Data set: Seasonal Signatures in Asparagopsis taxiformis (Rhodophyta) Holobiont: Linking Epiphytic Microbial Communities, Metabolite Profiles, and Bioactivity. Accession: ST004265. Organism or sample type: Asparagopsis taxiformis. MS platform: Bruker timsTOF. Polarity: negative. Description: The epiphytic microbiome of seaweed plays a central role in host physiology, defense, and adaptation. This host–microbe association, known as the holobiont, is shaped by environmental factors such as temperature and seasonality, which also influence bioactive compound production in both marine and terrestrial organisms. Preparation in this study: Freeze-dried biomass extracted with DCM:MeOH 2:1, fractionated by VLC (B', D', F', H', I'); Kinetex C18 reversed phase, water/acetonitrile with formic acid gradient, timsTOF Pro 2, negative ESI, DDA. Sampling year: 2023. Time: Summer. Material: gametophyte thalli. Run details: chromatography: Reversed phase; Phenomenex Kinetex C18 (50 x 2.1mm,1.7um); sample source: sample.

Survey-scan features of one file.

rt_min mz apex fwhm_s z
0.21 174.9926 1.5e3 6 -
0.26 143.9157 1.4e3 15 -
0.29 264.9259 1.4e3 8 -
0.31 154.9473 1.3e3 5 -
0.50 176.9839 2.1e3 7 -
0.53 288.7701 2.7e3 7 -
0.53 224.8163 2.5e3 7 -
0.53 288.7898 2.2e3 7 -
0.53 134.9855 2.1e3 8 -
0.53 328.7822 1.8e3 7 -
0.56 224.8758 2.3e3 8 -
0.56 210.8877 2.2e3 8 -
0.56 312.8232 1.7e3 20 -
0.56 204.9709 1.6e3 7 -
0.56 202.8359 1.5e3 11 -
0.58 134.9733 1.7e3 8 -
0.58 246.8984 1.7e3 6 -
0.58 226.8737 1.6e3 6 -
0.58 292.8467 1.3e3 5 -
0.60 254.8179 2.0e3 9 -
0.60 255.2332 1.6e3 61 -
0.60 201.0255 1.4e3 7 -
0.63 174.9926 1.6e3 7 -
0.63 198.8400 1.4e3 12 -
0.71 448.6388 1.4e3 15 -
0.71 215.8492 1.3e3 8 -
0.73 439.6471 2.0e3 10 -
0.73 271.8445 1.4e3 9 -
0.75 227.8306 2.4e3 32 -
0.77 446.6400 1.9e3 27 -
0.77 201.0256 1.4e3 5 -
0.79 426.6934 1.9e3 10 -
0.81 378.8265 1.2e3 10 -
0.82 316.7921 1.4e3 10 -
0.82 171.9470 1.4e3 10 -
0.84 292.7737 1.4e3 17 -
0.86 272.8623 1.6e3 17 -
0.87 444.7989 1.3e3 13 -
0.87 210.8875 1.3e3 13 -
1.13 312.9142 1.7e3 86 -
1.17 162.9597 1.4e3 8 -
1.20 154.9308 2.3e3 33 -
1.22 156.9277 1.9e3 12 -
1.32 434.8437 1.4e3 26 -
1.42 117.9287 1.8e3 118 -
1.47 160.9149 1.4e3 20 -
1.49 162.9603 1.1e3 8 -
1.56 322.8636 1.2e3 20 -
1.70 388.8349 1.2e3 13 -
1.82 198.9536 1.2e3 12 -
1.83 235.9052 1.5e3 4 -
1.92 156.9432 2.5e3 296 -
1.95 346.8469 1.3e3 32 -
1.97 235.9053 1.6e3 22 -
2.02 322.8638 1.5e3 14 -
2.13 116.9505 1.4e3 29 -
2.16 174.9926 1.9e3 131 -
2.16 134.9235 1.8e3 154 -
2.16 255.2335 1.5e3 8 -
2.20 434.8442 1.4e3 23 -
2.26 246.9292 1.2e3 14 -
2.32 388.8348 1.4e3 16 -
2.35 255.2334 1.6e3 42 -
2.56 246.9291 1.2e3 15 -
2.64 162.9601 1.3e3 12 -
2.71 346.8473 1.6e3 61 -
2.71 308.8839 1.3e3 10 -
2.78 235.9058 1.2e3 6 -
2.85 388.8355 1.2e3 16 -
3.07 500.8139 1.3e3 9 -
3.12 162.9601 1.4e3 19 -
3.19 346.8472 1.5e3 6 -
3.28 204.9133 1.4e3 5 -
3.34 500.8157 1.4e3 9 -
3.60 346.8479 1.4e3 25 -
3.60 308.8846 1.3e3 9 -
3.64 246.9292 1.4e3 11 -
3.64 194.8758 1.2e3 11 -
3.79 270.9430 1.3e3 12 -
3.81 116.9504 1.4e3 6 -
3.91 416.8419 1.4e3 12 -
3.98 308.8844 1.6e3 58 -
3.98 372.8227 1.3e3 7 -
4.07 116.9505 1.5e3 21 -
4.10 138.0196 2.6e3 20 -
4.12 410.8254 1.2e3 6 -
4.13 376.9067 1.2e3 8 -
4.15 262.9075 1.8e3 231 -
4.22 414.8487 1.2e3 14 -
4.32 246.9298 1.7e3 85 -
4.32 264.9258 1.7e3 192 -
4.41 417.8575 1.4e3 15 -
4.41 376.9060 1.3e3 7 -
4.43 291.8961 2.4e3 116 -
4.44 500.8153 2.2e3 181 -
4.48 306.8974 2.0e3 299 -
4.48 255.2332 1.4e3 16 -
4.51 364.8740 1.9e3 79 -
4.51 456.8350 1.4e3 13 -
4.53 397.8594 1.9e3 5 -
4.53 280.7776 1.4e3 8 -
4.58 134.9234 1.3e3 24 -
4.60 452.8129 1.3e3 8 -
4.63 450.8196 1.5e3 13 -
4.65 352.8643 1.8e3 13 -
4.68 434.8452 2.7e3 178 -
4.70 246.9429 1.3e3 7 -
4.72 144.9649 1.7e3 122 -
4.73 229.0359 2.2e3 12 -
4.79 417.8567 1.7e3 7 -
4.80 239.1651 1.5e3 13 -
4.80 264.1580 1.2e3 6 -
4.84 344.8779 1.7e3 81 -
4.86 311.8924 1.7e3 66 -
4.95 195.1390 1.7e3 7 -
4.97 236.0962 2.6e3 9 -
4.97 324.7273 1.5e3 16 -
4.99 330.7209 2.6e3 25 -
4.99 397.8601 1.5e3 32 -
5.00 308.8839 1.1e3 7 -
5.08 246.9429 1.2e3 10 -
5.10 327.1821 1.6e3 5 -
5.11 417.8569 1.3e3 11 -
5.11 416.8990 1.1e3 14 -
5.13 456.8347 1.7e3 34 -
5.15 299.0447 2.3e3 31 -
5.17 140.9377 2.4e3 7 -
5.18 138.9404 2.6e3 13 -
5.22 310.9352 1.5e3 74 -
5.24 347.8870 1.4e3 19 -
5.24 512.9805 1.3e3 15 -
5.34 241.0752 2.1e3 23 -
5.34 407.0164 1.6e3 23 -
5.38 368.6765 2.4e3 31 -
5.38 172.8433 1.1e3 6 -
5.42 498.1265 2.2e3 8 -
5.42 586.1390 2.0e3 8 -
5.42 500.1244 2.0e3 8 -
5.42 255.2330 1.1e3 14 -
5.46 376.6686 2.5e3 33 -
5.48 527.0857 2.6e3 9 -
5.48 421.1216 2.0e3 5 -
5.55 262.9078 1.4e3 34 -
5.62 291.8960 2.1e3 62 -
5.65 540.8102 1.1e3 10 -
5.67 364.8747 2.4e3 62 -
5.72 335.2232 1.8e3 6 -
5.74 344.8781 1.9e3 41 -
5.74 161.1004 1.6e3 9 -
5.75 397.8602 1.6e3 32 -
5.79 170.9449 2.3e3 5 -
5.81 310.9351 2.2e3 109 -
5.81 172.9430 1.6e3 5 -
5.82 347.8866 2.3e3 58 -
5.84 311.8925 1.9e3 34 -
5.86 367.8827 2.0e3 56 -
5.86 102.0560 1.9e3 5 -
5.86 417.8576 1.7e3 36 -
5.86 246.9306 1.1e3 8 -
5.89 253.1561 1.7e3 4 -
5.98 172.8433 1.6e3 11 -
5.98 416.8993 1.5e3 60 -
6.04 376.9068 2.3e3 180 -
6.04 458.8284 1.3e3 14 -
6.06 125.0243 2.5e3 7 -
6.06 184.9681 1.7e3 65 -
6.15 225.0078 1.9e3 6 -
6.17 194.0825 1.7e3 8 -
6.20 166.9574 2.3e3 194 -
6.22 546.8252 2.1e3 73 -
6.22 156.9431 1.4e3 14 -
6.26 459.1145 1.8e3 6 -
6.28 249.1498 2.4e3 6 -
6.28 207.1392 1.9e3 5 -
6.28 328.1691 1.9e3 5 -
6.28 220.1474 1.8e3 6 -
6.28 458.8289 1.4e3 11 -
6.34 305.1760 2.7e3 11 -
6.34 286.8909 1.6e3 54 -
6.36 244.8750 1.9e3 66 -
6.38 417.8578 1.6e3 18 -
6.38 344.8776 1.5e3 11 -
6.40 172.8431 1.2e3 14 -
6.40 397.8602 1.1e3 5 -
6.41 270.9426 2.1e3 222 -
6.41 401.8711 1.1e3 7 -
6.43 612.7967 2.6e3 67 -
6.43 327.1737 2.1e3 9 -
6.43 212.0754 1.9e3 5 -
6.48 456.8345 2.3e3 133 -
6.48 246.9427 1.9e3 131 -
6.48 522.8065 1.7e3 62 -
6.48 138.9106 1.7e3 17 -
6.48 338.2331 1.2e3 8 -
6.56 271.2281 2.2e3 11 -
6.56 257.1548 2.0e3 5 -
6.59 444.7116 2.1e3 5 -
6.59 465.0914 1.9e3 11 -
6.61 386.6880 2.8e3 6 -
6.61 388.6861 2.4e3 5 -
